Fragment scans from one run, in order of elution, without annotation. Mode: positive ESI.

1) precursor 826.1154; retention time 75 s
**DOMINANT (> 70 %)** 622.0286
**MAJOR (30–70 %)** 188.0706
**MINOR (10–30 %)** 623.0312
**TRACE (≤ 10 %)** 146.0583,189.0742,202.1063,205.0968,207.0928,539.9993,558.0156,624.0342,693.1870

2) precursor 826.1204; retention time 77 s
**DOMINANT (> 70 %)** 622.0276
**MAJOR (30–70 %)** 188.0701
**MINOR (10–30 %)** 205.0954,623.0313
**TRACE (≤ 10 %)** 114.0646,126.0530,144.0803,146.0597,189.0742,206.1017,353.9568,539.9973,624.0348

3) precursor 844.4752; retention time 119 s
**DOMINANT (> 70 %)** 844.4747
**MAJOR (30–70 %)** 229.1169
**MINOR (10–30 %)** 105.0649,129.1009,147.1128,201.1229,226.0822,228.1347,243.1374,244.0958,272.1692,301.1493,319.1235,357.1757,358.1606,472.2016,487.3264,585.2866

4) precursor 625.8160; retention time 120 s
**DOMINANT (> 70 %)** 623.0312
**MAJOR (30–70 %)** 187.1439,622.0262
**MINOR (10–30 %)** 120.0811,129.1017,215.1378,217.1315,228.1351,541.0091,624.0336
**TRACE (≤ 10 %)** 136.0741,157.1346,185.1287,187.1088,197.1281,199.1078,235.1082,540.0052

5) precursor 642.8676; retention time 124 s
**DOMINANT (> 70 %)** 120.0802,185.1278,234.1222
**MAJOR (30–70 %)** 86.0964,136.0735,157.1334,183.1097,187.1412,212.1025,216.0988,217.1011,242.1493,255.1491,262.1143,295.1395,312.1917,375.2045,430.2296

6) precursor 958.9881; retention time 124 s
**DOMINANT (> 70 %)** 430.2289
**MINOR (10–30 %)** 216.0986,228.1332,229.1185,234.1250,246.1436,295.1399,313.1489,333.1747,375.2030,431.2299
**TRACE (≤ 10 %)** 185.0943,262.1185,316.1531,412.2166,413.2056,543.3116,758.4056

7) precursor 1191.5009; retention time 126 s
**DOMINANT (> 70 %)** 462.2667
**MAJOR (30–70 %)** 463.2697,480.2769,498.2867
**MINOR (10–30 %)** 337.2507,481.2791,499.2903,516.2965,1013.5776,1031.5869
**TRACE (≤ 10 %)** 464.2678,482.2796,500.2878,517.3043,1014.5789,1032.5891,1111.5436,1112.5542

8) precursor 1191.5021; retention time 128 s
**DOMINANT (> 70 %)** 462.2680,498.2888
**MAJOR (30–70 %)** 463.2696,480.2766
**MINOR (10–30 %)** 337.2501,464.2648,481.2786,499.2902,516.2952,1013.5764,1031.5831
**TRACE (≤ 10 %)** 482.2732,498.1827,500.2852,518.2976,1014.5833,1032.6010,1111.5562

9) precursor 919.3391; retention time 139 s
**DOMINANT (> 70 %)** 919.3465
**MAJOR (30–70 %)** 231.1460,235.1667,903.3518
**MINOR (10–30 %)** 177.0544,180.1021,201.1269,230.1126,316.1995,333.1527,335.2423,371.2628,427.2109,465.2874,498.1395,516.1510,593.3278,901.3242

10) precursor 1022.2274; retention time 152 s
**DOMINANT (> 70 %)** 355.2604,373.2713,391.2838
**MAJOR (30–70 %)** 356.2651
**MINOR (10–30 %)** 136.0767,147.0811,159.1153,229.1194,247.1679,374.2758,392.2848,423.2788,441.3119,480.1677,601.2591,615.3479,641.3325,675.3733

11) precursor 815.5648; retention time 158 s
**DOMINANT (> 70 %)** 355.2633
**MAJOR (30–70 %)** 373.2732,389.2682
**MINOR (10–30 %)** 353.2475,356.2659,371.2575,390.2711
**TRACE (≤ 10 %)** 159.1167,245.1529,335.2369,337.2514,343.2616,354.2501,357.2687,372.2600,374.2761,391.2751

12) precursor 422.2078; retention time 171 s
**DOMINANT (> 70 %)** 231.1492
**MINOR (10–30 %)** 120.0824,232.1510,331.1801
**TRACE (≤ 10 %)** 84.0824,91.0534,103.0527,105.0687,121.0865,151.0721,153.1006,175.0832,186.1238,189.0890,201.1404,202.1141,229.1319,377.1962

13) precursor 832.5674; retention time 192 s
**DOMINANT (> 70 %)** 299.2574
**MAJOR (30–70 %)** 440.2757
**MINOR (10–30 %)** 300.2615,379.2236,422.2645,441.2779
**TRACE (≤ 10 %)** 155.0105,198.0527,216.0623,268.2621,269.2668,301.2613,357.2781,380.2299,423.2690,442.2796

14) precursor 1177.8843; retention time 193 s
**DOMINANT (> 70 %)** 357.2794
**MINOR (10–30 %)** 358.2822,375.2888
**TRACE (≤ 10 %)** 339.2683,359.2851,376.2917,785.5908,786.5943

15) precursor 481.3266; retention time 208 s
**DOMINANT (> 70 %)** 481.3268
**MINOR (10–30 %)** 465.2940
**TRACE (≤ 10 %)** 107.0469,117.0529,123.0792,136.0753,149.0939,163.1478,183.0703,184.0711,208.0654,233.1524,241.1183,303.2060,308.2980,311.2536,428.3178,463.3114

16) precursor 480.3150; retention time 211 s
**DOMINANT (> 70 %)** 480.3163
**MINOR (10–30 %)** 149.0948,161.1339,189.1644
**TRACE (≤ 10 %)** 105.0720,135.0019,137.1336,147.1128,149.1287,150.1007,159.1162,163.1460,176.9933,193.1614,231.2070,245.1487,255.2116,367.3107

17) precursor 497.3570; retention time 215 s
**DOMINANT (> 70 %)** 184.0733
**MINOR (10–30 %)** 104.1068,495.3065,497.3554
**TRACE (≤ 10 %)** 86.0976,124.9989,185.0760,258.1104,313.2733,421.3479,478.3288

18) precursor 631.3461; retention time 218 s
**DOMINANT (> 70 %)** 207.0062
**MAJOR (30–70 %)** 98.9831,109.0282,173.0200,243.0255,317.0627
**MINOR (10–30 %)** 97.0269,127.0383,149.0608,155.0112,171.0029,183.0071,208.0070,225.0153,281.0414,419.3456,420.3553
**TRACE (≤ 10 %)** 434.7769

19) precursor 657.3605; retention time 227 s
**DOMINANT (> 70 %)** 207.0048
**MAJOR (30–70 %)** 98.9845,109.0286,173.0223,317.0624
**MINOR (10–30 %)** 127.0386,155.0108,171.0051,183.0050,225.0168,243.0244,279.2321,281.0421
**TRACE (≤ 10 %)** 110.0290,208.0084,245.0436,299.0530,300.0659

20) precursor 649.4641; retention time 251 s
**DOMINANT (> 70 %)** 649.4635
**MINOR (10–30 %)** 335.2208,337.2336
**TRACE (≤ 10 %)** 89.0606,137.1228,140.0824,153.0929,155.0108,173.0169,198.1363,218.1111,264.2722,279.2264,303.2965,338.2366,361.2815,495.3214,629.3924

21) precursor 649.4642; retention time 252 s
**DOMINANT (> 70 %)** 649.4645
**MINOR (10–30 %)** 184.0766,337.2315
**TRACE (≤ 10 %)** 105.0721,109.1035,122.1070,155.0126,156.0682,180.1002,227.1403,229.0524,335.2190,455.2507,485.3076,489.2639,567.8874,647.2597,647.4814

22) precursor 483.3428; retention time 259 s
**DOMINANT (> 70 %)** 483.3434
**MINOR (10–30 %)** 257.1664,341.3052
**TRACE (≤ 10 %)** 98.9821,104.1131,109.1007,135.0854,147.0892,155.0123,161.1270,184.0769,215.1337,230.1525,247.1253,258.1640,313.2680,379.2043,481.3545

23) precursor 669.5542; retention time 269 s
**DOMINANT (> 70 %)** 346.2713
**MINOR (10–30 %)** 345.2329,347.2743
**TRACE (≤ 10 %)** 109.1069,116.0276,131.0814,150.1285,167.0757,170.1060,176.1427,184.0765,199.0708,217.1652,293.0941,298.1099,349.2374,367.2228,374.1652

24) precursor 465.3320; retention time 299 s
**DOMINANT (> 70 %)** 465.3343
**MINOR (10–30 %)** 165.0931,407.3342
**TRACE (≤ 10 %)** 107.0816,121.0994,135.1186,145.0998,153.1174,166.1194,193.1045,199.1634,207.1645,212.9249,231.1513,262.1296,290.2473,353.6909,408.3304

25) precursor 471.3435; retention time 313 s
**DOMINANT (> 70 %)** 471.3430
**MINOR (10–30 %)** 321.2759
**TRACE (≤ 10 %)** 149.1370,151.0571,152.0818,159.9890,168.0891,171.0136,184.0736,199.1157,304.1815,321.1985,322.2801,329.2307,344.1855,416.1952,416.2358,456.2661

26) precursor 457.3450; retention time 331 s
**DOMINANT (> 70 %)** 457.3486
**MINOR (10–30 %)** 219.1735
**TRACE (≤ 10 %)** 97.0658,161.0993,174.0952,181.1036,184.1121,187.0854,190.1622,191.1035,191.1714,203.1385,220.1747,261.1255,285.0432,300.2041,315.2485,412.4339

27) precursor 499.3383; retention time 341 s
**DOMINANT (> 70 %)** 499.3374
**MAJOR (30–70 %)** 484.3064
**MINOR (10–30 %)** 184.0715,218.1222,372.2123
**TRACE (≤ 10 %)** 140.0720,187.1507,189.1310,215.1392,221.1094,230.1756,235.1784,243.1189,353.2418,481.3229,485.3092,496.3946,497.3993

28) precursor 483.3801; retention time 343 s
**DOMINANT (> 70 %)** 483.3797
**TRACE (≤ 10 %)** 84.0789,91.0486,135.1178,187.0913,193.0537,226.1091,286.2158,289.0546,344.2216,453.3618,454.3703,465.3337,466.3405,467.3370,480.3239,481.3225,481.3596

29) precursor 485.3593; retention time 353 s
**DOMINANT (> 70 %)** 485.3593
**MINOR (10–30 %)** 162.0225
**TRACE (≤ 10 %)** 95.0885,123.1170,140.0702,145.0985,149.1358,173.1401,174.1354,175.1439,184.0763,185.0996,185.1267,188.0677,189.1557,281.2238,410.3387,483.3496

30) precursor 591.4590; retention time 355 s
**DOMINANT (> 70 %)** 591.4588
**MAJOR (30–70 %)** 293.2074
**MINOR (10–30 %)** 321.2399
**TRACE (≤ 10 %)** 95.0749,96.0463,112.0891,123.0794,135.1192,173.1217,173.1401,185.0996,285.2768,294.2072,310.3026,318.9898,322.2443,395.0492,481.2628

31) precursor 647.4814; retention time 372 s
**DOMINANT (> 70 %)** 337.2349
**MAJOR (30–70 %)** 647.4813
**MINOR (10–30 %)** 338.2446
**TRACE (≤ 10 %)** 80.0599,123.0817,161.1398,211.1506,217.1947,236.2303,261.1733,263.2629,264.2293,264.2702,265.0754,269.1763,281.1566,333.2371,334.2413

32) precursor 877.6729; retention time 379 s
**DOMINANT (> 70 %)** 877.6693
**MINOR (10–30 %)** 146.9776,810.5948,811.6031
**TRACE (≤ 10 %)** 137.1322,168.0708,179.1393,230.1546,250.0436,279.2399,337.2339,444.2920,562.8452,563.4245,588.0035,607.4661,751.5192,809.6412

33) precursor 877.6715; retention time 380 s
**DOMINANT (> 70 %)** 877.6725
**MINOR (10–30 %)** 146.9857,337.2269,608.4600,627.5243,752.5217,810.5970,811.5894
**TRACE (≤ 10 %)** 86.0976,109.0903,254.2236,293.2092,467.2513,563.4256,607.4471,751.5282,812.5940,875.5788

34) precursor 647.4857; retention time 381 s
**DOMINANT (> 70 %)** 647.4845
**MINOR (10–30 %)** 81.0715,141.1299,264.2684,279.2195,337.2358,349.2382,645.4045
**TRACE (≤ 10 %)** 107.0801,176.1454,225.1221,271.2160,293.2122,342.9765,437.3388,491.3232,511.8015,630.3492

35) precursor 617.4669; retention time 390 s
**DOMINANT (> 70 %)** 540.0030,617.4756
**MAJOR (30–70 %)** 129.0533,211.2112,229.1948,249.1405,249.2159,325.2118,329.9707,331.9557,392.0664,393.9619,457.9806,477.9836,558.0055,602.0167,615.4407,615.5671

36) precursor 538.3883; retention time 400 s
**DOMINANT (> 70 %)** 400.2848
**MAJOR (30–70 %)** 258.1853,401.2874
**MINOR (10–30 %)** 229.1405,230.1530,259.1863,286.2135,287.2187,372.2534,384.2570
**TRACE (≤ 10 %)** 202.1227,213.1439,214.1239,217.1475,228.1408,243.1567,373.2465,382.2694

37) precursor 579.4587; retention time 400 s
**DOMINANT (> 70 %)** 579.4595
**MAJOR (30–70 %)** 307.2206
**MINOR (10–30 %)** 95.0866,149.1347,230.1001,340.3576,377.2416
**TRACE (≤ 10 %)** 135.1224,202.1253,206.1884,219.1594,234.1505,240.2704,280.3023,282.2747,297.2304,308.2292,311.3193

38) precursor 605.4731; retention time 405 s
**DOMINANT (> 70 %)** 605.4742
**MINOR (10–30 %)** 307.2253
**TRACE (≤ 10 %)** 47.0249,180.1535,201.1188,219.0505,219.1758,255.0086,255.1580,268.3017,308.2316,321.2390,322.2429,379.1959,410.2044,417.3786,480.2674,589.2119

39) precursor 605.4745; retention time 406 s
**DOMINANT (> 70 %)** 605.4739
**MINOR (10–30 %)** 307.2234,321.2406
**TRACE (≤ 10 %)** 116.0749,128.0711,175.1030,262.7138,268.2990,308.2274,309.2264,310.2549,311.3045,322.2433,323.2487

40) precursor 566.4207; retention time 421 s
**DOMINANT (> 70 %)** 286.2152,400.2835
**MAJOR (30–70 %)** 287.2197,401.2864
**TRACE (≤ 10 %)** 188.1056,202.1189,215.1295,217.1457,228.1401,229.1460,230.1510,243.1612,271.1942,282.2799,288.2222,382.2737,384.2589,402.2925

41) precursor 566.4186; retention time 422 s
**DOMINANT (> 70 %)** 286.2154,400.2824
**MAJOR (30–70 %)** 287.2186
**MINOR (10–30 %)** 282.2780,384.2541,401.2868
**TRACE (≤ 10 %)** 202.1219,215.1295,217.1460,228.1337,230.1542,244.1619,270.1864,300.2891,310.3065,371.2510,383.2766,402.2839

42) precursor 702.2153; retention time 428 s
**DOMINANT (> 70 %)** 223.0616,355.0697
**MAJOR (30–70 %)** 285.0094,299.0594,341.0168,359.0280,371.1070
**MINOR (10–30 %)** 167.0571,225.0436,268.0020,281.0481,297.0836,300.0619,303.0201,356.0673,357.0656,360.0284,429.0847

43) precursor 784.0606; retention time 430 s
**DOMINANT (> 70 %)** 184.0724
**MINOR (10–30 %)** 115.0735,117.0947,146.9831,233.1733,389.2520
**TRACE (≤ 10 %)** 99.0804,124.9979,159.1439,273.6971,327.2045,447.2893,505.3381,505.9751,506.3359,563.3780,643.8297,738.5013

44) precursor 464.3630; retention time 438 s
**DOMINANT (> 70 %)** 464.3624
**MINOR (10–30 %)** 111.1213,256.1463
**TRACE (≤ 10 %)** 91.0943,124.1155,133.1046,192.1086,200.1181,202.1338,212.1215,230.1364,244.1554,425.8011,436.3259,450.3439

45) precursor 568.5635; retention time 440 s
**DOMINANT (> 70 %)** 219.1743
**MAJOR (30–70 %)** 220.1778
**MINOR (10–30 %)** 282.2803
**TRACE (≤ 10 %)** 93.0720,149.1029,203.1420,223.0977,229.1163,233.1579,265.2177,271.2611,300.2899,301.2918,310.3049,312.3189,313.3242,328.3273,377.2258

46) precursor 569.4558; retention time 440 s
**DOMINANT (> 70 %)** 219.1734
**MINOR (10–30 %)** 220.1781,282.2782
**TRACE (≤ 10 %)** 96.0892,161.1219,165.1660,175.1476,203.1442,219.0809,253.1767,270.2890,300.2829,303.7543,310.3142,312.3264,313.3275,366.3482,426.0927

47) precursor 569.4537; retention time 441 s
**DOMINANT (> 70 %)** 219.1733
**MINOR (10–30 %)** 203.1449,220.1771
**TRACE (≤ 10 %)** 161.0839,185.1265,204.1473,221.1804,270.2784,282.2798,300.2903,310.3076,311.3136

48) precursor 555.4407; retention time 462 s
**DOMINANT (> 70 %)** 219.1733
**MINOR (10–30 %)** 220.1774,282.2793
**TRACE (≤ 10 %)** 135.1250,149.1324,170.1037,172.9281,203.1402,204.1456,254.1478,264.2697,271.2781,283.2845,298.3096,299.0746,300.2898,348.1967,356.0814

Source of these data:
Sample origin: Mus musculus
Mass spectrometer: impact
Material: feces
Genotype: ApoE knockout
Project: ApoE-Knockout Mice Hypoxia Antibiotics
